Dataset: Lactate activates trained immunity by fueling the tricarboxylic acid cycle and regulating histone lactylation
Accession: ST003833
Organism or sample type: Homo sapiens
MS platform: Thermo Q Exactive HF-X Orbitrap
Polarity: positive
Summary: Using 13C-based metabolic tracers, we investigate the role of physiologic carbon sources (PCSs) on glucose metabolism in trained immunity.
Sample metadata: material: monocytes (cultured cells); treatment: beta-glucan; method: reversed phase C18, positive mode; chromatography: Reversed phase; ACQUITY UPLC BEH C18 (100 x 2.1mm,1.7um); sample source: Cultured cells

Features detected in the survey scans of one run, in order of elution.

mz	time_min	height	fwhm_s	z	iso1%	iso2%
325.143	8.14	1.5e5	6	-	-	-
309.206	8.14	1.4e5	8	-	-	-
347.125	8.14	1.0e5	6	-	-	-
304.299	8.14	8.3e4	8	-	-	-
349.237	8.14	6.2e4	28	-	-	-
228.232	8.14	2.9e4	33	-	-	-
331.225	8.14	2.8e4	29	-	-	-
217.122	8.14	2.2e4	29	-	-	-
151.148	8.14	2.1e4	11	-	-	-
376.248	8.17	3.1e5	9	1	23	-
381.203	8.17	2.8e5	18	1	22	-
268.227	8.17	1.6e5	7	-	-	-
372.274	8.17	1.6e5	9	-	-	-
289.180	8.17	6.1e4	9	-	-	-
285.098	8.17	5.7e4	5	-	-	-
209.117	8.17	4.5e4	7	-	-	-
328.247	8.17	3.6e4	27	-	-	-
302.268	8.17	3.1e4	19	-	-	-
229.158	8.17	2.2e4	26	-	-	-
321.205	8.17	2.0e4	26	-	-	-
204.087	8.17	1.7e4	43	-	-	-
191.179	8.20	2.4e5	9	-	-	-
249.182	8.20	2.0e5	7	-	-	-
291.252	8.20	1.9e5	7	-	-	-
209.190	8.20	1.9e5	13	-	-	-
359.182	8.20	1.7e5	7	1	21	-
153.127	8.20	1.5e5	11	-	-	-
274.094	8.20	1.1e5	7	-	-	-
223.205	8.20	9.6e4	9	-	-	-
246.242	8.20	7.3e4	7	-	-	-
173.154	8.20	6.0e4	5	-	-	-
185.117	8.20	4.8e4	55	-	-	-
267.195	8.20	3.8e4	22	-	-	-
379.187	8.20	2.5e4	18	-	-	-
370.258	8.23	1.3e5	7	-	-	-
265.177	8.23	4.2e4	14	-	-	-
394.294	8.26	1.8e5	7	-	-	-
313.237	8.26	1.6e5	9	-	-	-
171.101	8.26	8.3e4	18	-	-	-
312.289	8.26	4.9e4	12	-	-	-
223.063	8.29	1.9e5	14	-	-	-
183.136	8.29	1.3e5	5	-	-	-
381.260	8.29	1.2e5	12	1	19	-
179.143	8.29	1.1e5	14	-	-	-
151.112	8.29	8.0e4	40	-	-	-
322.245	8.29	3.0e4	9	-	-	-
331.187	8.32	2.2e5	5	-	-	-
221.117	8.32	1.3e5	7	-	-	-
351.214	8.32	1.2e5	9	-	-	-
357.205	8.32	9.4e4	104	-	-	-
365.229	8.32	6.7e4	11	-	-	-
337.074	8.32	6.4e4	9	-	-	-
197.080	8.32	4.8e4	11	-	-	-
390.266	8.32	2.8e4	23	-	-	-
336.250	8.32	2.8e4	24	-	-	-
199.180	8.32	2.8e4	15	-	-	-
303.135	8.32	2.4e4	7	-	-	-
365.268	8.32	2.0e4	9	-	-	-
203.107	8.35	3.1e5	7	-	-	-
371.298	8.35	1.5e5	18	-	-	-
197.190	8.35	3.3e4	61	-	-	-
200.972	8.35	3.0e4	92	-	-	-
211.111	8.35	2.6e4	7	-	-	-
275.165	8.35	2.4e4	11	-	-	-
180.065	8.35	2.1e4	52	-	-	-
285.205	8.35	1.7e4	16	-	-	-
312.253	8.38	2.3e5	7	-	-	-
211.133	8.38	1.9e5	7	-	-	-
343.295	8.38	1.8e5	5	-	-	-
351.192	8.38	1.5e5	7	-	-	-
325.237	8.38	1.2e5	7	-	-	-
369.156	8.38	1.1e5	12	-	-	-
209.153	8.38	1.1e5	9	-	-	-
356.279	8.38	1.0e5	9	-	-	-
367.156	8.38	9.4e4	12	-	-	-
259.205	8.38	9.3e4	14	-	-	-
371.152	8.38	4.5e4	11	-	-	-
392.242	8.38	3.1e4	11	-	-	-
231.035	8.38	2.9e4	145	-	-	-
344.279	8.38	2.8e4	12	-	-	-
151.096	8.38	1.8e4	27	-	-	-
184.108	8.38	1.8e4	441	-	-	-
245.174	8.40	2.3e5	7	1	14	27
173.117	8.40	2.3e5	7	-	-	-
177.127	8.40	2.1e5	9	-	-	-
228.268	8.40	1.5e5	5	-	-	-
159.117	8.40	1.5e5	9	-	-	-
267.156	8.40	1.1e5	9	-	-	-
338.266	8.40	7.3e4	12	-	-	-
187.133	8.40	7.3e4	9	-	-	-
369.194	8.40	6.0e4	11	-	-	-
287.625	8.40	5.7e4	9	-	-	-
291.662	8.40	3.9e4	9	-	-	-
273.206	8.40	3.5e4	11	-	-	-
314.269	8.40	3.2e4	31	-	-	-
376.305	8.40	2.6e4	31	-	-	-
157.086	8.40	1.7e4	62	-	-	-
277.068	8.40	1.6e4	27	-	-	-
219.174	8.43	3.0e5	7	-	-	-
286.273	8.43	2.6e5	7	-	-	-
239.161	8.43	2.1e5	5	-	-	-
279.195	8.43	1.4e5	7	-	-	-
294.242	8.43	1.1e5	17	-	-	-
163.112	8.43	9.7e4	11	-	-	-
327.252	8.43	8.2e4	11	-	-	-
213.185	8.43	7.4e4	60	-	-	-
316.284	8.43	6.1e4	12	-	-	-
301.178	8.43	4.9e4	12	-	-	-
287.161	8.43	3.5e4	14	-	-	-
192.972	8.43	1.6e4	45	-	-	-
251.200	8.46	3.0e5	11	1	18	-
263.161	8.46	2.7e5	7	-	-	-
181.159	8.46	2.6e5	7	-	-	-
199.169	8.46	2.3e5	9	-	-	-
223.169	8.46	2.3e5	7	-	-	-
241.180	8.46	2.2e5	7	-	-	-
258.206	8.46	1.2e5	9	-	-	-
311.625	8.46	1.2e5	14	2	35	-
310.625	8.46	8.8e4	11	-	-	-
325.177	8.46	5.9e4	5	-	-	-
312.623	8.46	5.4e4	9	-	-	-
290.601	8.46	4.6e4	19	-	-	-
283.665	8.46	4.0e4	9	-	-	-
256.299	8.46	2.4e4	9	-	-	-
315.252	8.49	2.8e5	9	-	-	-
230.248	8.49	1.9e5	7	-	-	-
332.279	8.49	9.7e4	7	-	-	-
311.644	8.49	6.7e4	22	-	-	-
289.177	8.49	6.2e4	12	-	-	-
389.229	8.49	4.6e4	23	-	-	-
289.601	8.49	4.3e4	17	-	-	-
294.650	8.49	3.5e4	9	-	-	-
181.086	8.49	1.8e4	12	-	-	-
249.185	8.52	2.1e5	18	1	17	-
365.208	8.52	1.9e5	12	-	-	-
278.248	8.52	1.9e5	7	-	-	-
281.172	8.52	1.8e5	9	-	-	-
245.190	8.52	1.4e5	7	-	-	-
376.247	8.52	1.3e5	7	-	-	-
195.102	8.52	9.0e4	9	-	-	-
217.159	8.52	8.6e4	9	-	-	-
386.289	8.52	6.9e4	7	-	-	-
357.204	8.52	5.9e4	14	-	-	-
384.310	8.52	5.3e4	17	-	-	-
200.201	8.52	5.0e4	14	-	-	-
199.148	8.52	4.5e4	11	-	-	-
177.091	8.52	3.2e4	11	-	-	-
311.221	8.55	2.6e5	7	-	-	-
356.262	8.55	2.3e5	11	-	-	-
219.138	8.55	2.2e5	7	-	-	-
186.981	8.55	2.0e5	89	-	-	-
203.143	8.55	1.8e5	7	-	-	-
285.184	8.55	1.6e5	7	-	-	-
177.981	8.55	1.3e5	87	-	-	-
201.127	8.55	9.8e4	7	-	-	-
328.248	8.55	9.4e4	8	-	-	-
369.260	8.55	8.0e4	7	-	-	-
269.190	8.55	7.9e4	10	-	-	-
393.156	8.55	5.9e4	17	-	-	-
271.169	8.55	5.8e4	7	-	-	-
172.988	8.55	5.5e4	98	-	-	-
299.625	8.55	4.6e4	14	-	-	-
217.122	8.55	4.0e4	9	-	-	-
171.117	8.55	3.6e4	21	-	-	-
175.112	8.55	2.8e4	19	-	-	-
286.310	8.58	1.8e5	8	-	-	-
307.205	8.58	9.3e4	10	-	-	-
237.148	8.58	5.8e4	15	-	-	-
259.169	8.58	5.1e4	9	-	-	-
211.148	8.58	4.2e4	15	-	-	-
188.978	8.58	3.1e4	73	-	-	-
187.112	8.58	2.9e4	12	-	-	-
227.143	8.58	2.4e4	9	-	-	-
267.172	8.61	3.2e5	5	-	-	-
288.253	8.61	3.1e5	5	-	-	-
259.190	8.61	1.4e5	12	-	-	-
318.300	8.61	1.2e5	7	-	-	-
319.283	8.61	1.0e5	7	-	-	-
205.158	8.61	8.7e4	8	-	-	-
314.305	8.61	7.3e4	12	-	-	-
245.153	8.61	6.1e4	12	-	-	-
311.126	8.61	5.0e4	15	-	-	-
225.149	8.61	2.9e4	39	-	-	-
179.978	8.61	2.0e4	28	-	-	-
381.083	8.64	3.0e5	7	-	-	-
379.083	8.64	2.4e5	7	-	-	-
181.049	8.64	2.2e5	7	-	-	-
317.114	8.64	2.0e5	8	-	-	-
385.292	8.64	1.6e5	7	-	-	-
315.193	8.64	1.6e5	7	-	-	-
333.242	8.64	1.4e5	21	1	24	-
275.200	8.64	1.4e5	12	-	-	-
179.143	8.64	1.3e5	10	-	-	-
383.079	8.64	1.1e5	8	-	-	-
386.326	8.64	9.7e4	10	-	-	-
285.167	8.64	9.7e4	7	-	-	-
231.138	8.64	7.6e4	8	-	-	-
290.214	8.64	6.2e4	10	-	-	-
363.111	8.64	5.3e4	7	-	-	-
272.204	8.64	4.8e4	28	-	-	-
270.242	8.64	4.1e4	21	-	-	-
182.962	8.64	3.8e4	49	-	-	-
290.925	8.64	3.4e4	72	-	-	-
322.915	8.64	3.2e4	63	-	-	-
299.222	8.64	3.2e4	17	-	-	-
312.196	8.64	2.7e4	28	-	-	-
226.951	8.64	2.6e4	16	-	-	-
278.219	8.66	2.6e5	8	-	-	-
225.185	8.66	2.0e5	8	-	-	-
357.242	8.66	1.2e5	7	-	-	-
279.149	8.66	1.1e5	10	-	-	-
317.268	8.66	9.5e4	7	-	-	-
375.252	8.66	9.1e4	7	-	-	-
183.102	8.66	7.3e4	8	-	-	-
191.107	8.66	5.7e4	8	-	-	-
158.118	8.66	2.0e4	74	-	-	-
289.216	8.69	2.6e5	10	1	19	-
305.208	8.69	1.7e5	7	-	-	-
281.294	8.69	1.7e5	7	-	-	-
243.195	8.69	1.3e5	7	-	-	-
209.190	8.69	1.2e5	7	-	-	-
256.227	8.69	1.2e5	5	-	-	-
177.164	8.69	1.1e5	7	-	-	-
165.091	8.69	8.9e4	15	-	-	-
329.208	8.69	8.4e4	17	-	-	-
195.174	8.69	6.7e4	33	-	-	-
393.260	8.69	4.7e4	10	-	-	-
168.982	8.69	3.0e4	68	-	-	-
271.205	8.69	2.7e4	16	-	-	-
291.195	8.69	2.4e4	19	-	-	-
180.102	8.69	1.7e4	14	-	-	-
391.245	8.72	3.1e5	10	-	-	-
345.242	8.72	2.9e5	16	1	21	-
271.226	8.72	2.3e5	10	-	-	-
340.320	8.72	1.6e5	9	-	-	-
356.279	8.72	1.6e5	7	1	24	-
368.315	8.72	5.6e4	7	-	-	-
352.319	8.72	5.4e4	8	-	-	-
323.221	8.72	2.1e4	7	-	-	-
151.116	8.72	1.9e4	69	-	-	-
175.985	8.75	3.1e5	85	-	-	-
380.279	8.75	2.4e5	17	1	23	-
336.251	8.75	1.1e5	7	-	-	-
313.284	8.75	1.1e5	7	-	-	-
233.190	8.75	1.1e5	7	-	-	-
324.289	8.75	1.1e5	14	-	-	-
161.970	8.75	7.9e4	66	-	-	-
182.985	8.75	7.1e4	106	-	-	-
309.204	8.75	4.0e4	17	-	-	-
341.316	8.75	4.0e4	12	-	-	-
320.630	8.75	3.9e4	23	-	-	-
287.221	8.75	3.5e4	7	-	-	-
159.969	8.75	3.4e4	89	-	-	-
214.988	8.75	3.1e4	89	-	-	-
163.965	8.75	3.0e4	94	-	-	-
308.936	8.75	2.4e4	62	-	-	-
350.304	8.75	2.1e4	12	-	-	-
302.268	8.78	2.0e5	12	-	-	-
281.247	8.78	1.5e5	11	-	-	-
299.258	8.78	1.5e5	7	-	-	-
279.195	8.78	1.4e5	9	-	-	-
324.250	8.78	8.2e4	9	-	-	-
352.282	8.78	6.4e4	9	-	-	-
265.177	8.81	2.4e5	7	-	-	-
283.205	8.81	1.6e5	9	-	-	-
297.082	8.81	1.4e5	38	-	-	-
328.320	8.81	9.2e4	7	-	-	-
260.222	8.81	8.7e4	7	-	-	-
299.061	8.81	2.8e4	35	-	-	-
270.279	8.81	2.5e4	7	-	-	-
194.980	8.81	2.0e4	23	-	-	-
349.234	8.84	3.3e5	7	1	25	-
363.250	8.84	3.0e5	7	1	19	-
309.242	8.84	2.6e5	9	-	-	-
312.205	8.84	1.5e5	7	-	-	-
323.257	8.84	1.5e5	24	1	25	-
227.164	8.84	1.3e5	9	-	-	-
344.279	8.84	1.1e5	9	-	-	-
327.192	8.84	1.0e5	7	-	-	-
333.182	8.84	1.0e5	7	-	-	-
239.164	8.84	9.1e4	12	-	-	-
396.733	8.84	4.1e4	10	-	-	-
255.195	8.84	4.0e4	67	-	-	-
185.989	8.84	3.0e4	78	-	-	-
215.164	8.84	2.2e4	14	-	-	-
344.315	8.87	3.0e5	5	-	-	-
335.218	8.87	2.1e5	9	-	-	-
195.138	8.87	1.7e5	9	-	-	-
312.325	8.87	1.3e5	7	-	-	-
217.158	8.87	1.3e5	9	-	-	-
303.193	8.87	1.1e5	14	-	-	-
383.127	8.87	8.0e4	9	-	-	-
259.205	8.87	7.8e4	10	-	-	-
351.161	8.87	7.8e4	7	-	-	-
181.086	8.87	7.7e4	7	-	-	-
333.048	8.87	2.1e4	12	-	-	-
209.153	8.90	3.0e5	7	-	-	-
342.299	8.90	2.9e5	7	-	-	-
223.169	8.90	2.7e5	9	-	-	-
353.161	8.90	2.5e5	7	-	-	-
342.211	8.90	1.9e5	12	-	-	-
243.210	8.90	1.9e5	7	-	-	-
335.189	8.90	1.7e5	5	-	-	-
173.961	8.90	1.5e5	58	-	-	-
191.143	8.90	1.1e5	9	-	-	-
312.253	8.90	1.0e5	12	-	-	-
173.132	8.90	1.0e5	21	-	-	-
355.156	8.90	9.7e4	10	-	-	-
364.284	8.90	5.9e4	15	-	-	-
165.127	8.90	5.6e4	9	-	-	-
165.164	8.90	5.6e4	10	-	-	-
249.221	8.90	4.9e4	7	-	-	-
219.211	8.90	3.6e4	15	-	-	-
156.102	8.90	2.0e4	69	-	-	-
297.203	8.92	3.0e5	8	-	-	-
332.279	8.92	2.6e5	5	-	-	-
257.211	8.92	2.1e5	8	-	-	-
347.257	8.92	1.4e5	19	1	24	-
273.206	8.92	1.2e5	8	-	-	-
271.169	8.92	9.0e4	5	-	-	-
183.174	8.92	8.0e4	22	-	-	-
187.148	8.92	6.7e4	17	-	-	-
388.284	8.92	6.3e4	10	-	-	-
295.188	8.92	5.0e4	17	-	-	-
288.199	8.92	4.3e4	7	-	-	-
284.294	8.95	3.0e5	7	-	-	-
251.200	8.95	2.5e5	7	-	-	-
253.216	8.95	2.5e5	10	1	16	-
256.300	8.95	2.0e5	7	-	-	-
257.153	8.95	1.7e5	7	-	-	-
286.237	8.95	1.7e5	8	-	-	-
263.200	8.95	1.5e5	15	-	-	-
191.179	8.95	1.2e5	12	-	-	-
235.205	8.95	1.1e5	15	-	-	-
381.150	8.95	9.0e4	14	-	-	-
239.143	8.95	4.9e4	10	-	-	-
330.263	8.95	4.2e4	15	-	-	-
239.200	8.95	4.1e4	59	-	-	-
169.101	8.95	4.1e4	10	-	-	-
358.237	8.95	3.9e4	10	-	-	-
283.226	8.95	3.9e4	42	-	-	-
217.195	8.95	3.1e4	24	-	-	-
341.266	8.98	2.0e5	7	-	-	-
396.230	8.98	2.0e5	7	-	-	-
273.242	8.98	1.7e5	5	-	-	-
150.112	8.98	1.5e5	92	1	19	-
397.234	8.98	1.3e5	8	-	-	-
392.279	8.98	9.8e4	12	-	-	-
245.153	8.98	8.6e4	8	-	-	-
383.197	8.98	7.7e4	12	-	-	-
351.250	8.98	7.7e4	15	-	-	-
217.122	8.98	6.6e4	10	-	-	-
389.206	8.98	6.3e4	10	-	-	-
255.174	8.98	6.2e4	5	-	-	-
185.117	8.98	5.1e4	33	-	-	-
155.143	8.98	4.9e4	8	-	-	-
203.179	8.98	4.9e4	24	-	-	-
359.257	8.98	4.7e4	10	-	-	-
273.221	8.98	3.1e4	32	-	-	-
310.310	8.98	2.8e4	19	-	-	-
397.292	9.01	3.3e5	16	1	21	-
247.169	9.01	2.8e5	7	-	-	-
261.184	9.01	2.5e5	7	-	-	-
390.300	9.01	2.3e5	10	1	27	-
357.299	9.01	2.3e5	14	1	17	-
163.148	9.01	2.2e5	7	-	-	-
207.138	9.01	1.9e5	12	-	-	-
303.241	9.01	1.7e5	12	-	-	-
205.122	9.01	1.6e5	12	-	-	-
291.210	9.01	1.5e5	10	-	-	-
161.132	9.01	1.5e5	17	-	-	-
201.127	9.01	1.4e5	9	-	-	-
382.294	9.01	1.3e5	12	1	25	-
193.122	9.01	1.3e5	9	-	-	-
201.164	9.01	1.2e5	15	-	-	-
347.218	9.01	1.2e5	9	-	-	-
219.138	9.01	1.1e5	10	-	-	-
383.189	9.01	1.1e5	8	-	-	-
339.289	9.01	1.0e5	18	-	-	-
191.107	9.01	9.2e4	9	-	-	-
233.153	9.01	9.0e4	12	-	-	-
399.161	9.01	9.0e4	8	-	-	-
229.158	9.01	8.1e4	12	-	-	-
199.148	9.01	8.1e4	15	-	-	-
221.153	9.01	8.0e4	17	-	-	-
303.239	9.01	7.7e4	7	-	-	-
358.294	9.01	7.6e4	15	-	-	-
187.112	9.01	7.5e4	14	-	-	-
243.174	9.01	7.4e4	7	-	-	-
376.201	9.01	6.3e4	19	-	-	-
303.219	9.01	6.1e4	7	-	-	-
189.127	9.01	5.9e4	12	-	-	-
183.117	9.01	5.8e4	10	-	-	-
157.101	9.01	4.2e4	12	-	-	-
201.148	9.01	4.1e4	12	-	-	-
299.200	9.01	3.7e4	10	-	-	-
255.231	9.04	3.2e5	21	1	16	-
357.150	9.04	3.0e5	9	-	-	-
359.189	9.04	1.9e5	9	-	-	-
280.224	9.04	1.9e5	8	-	-	-
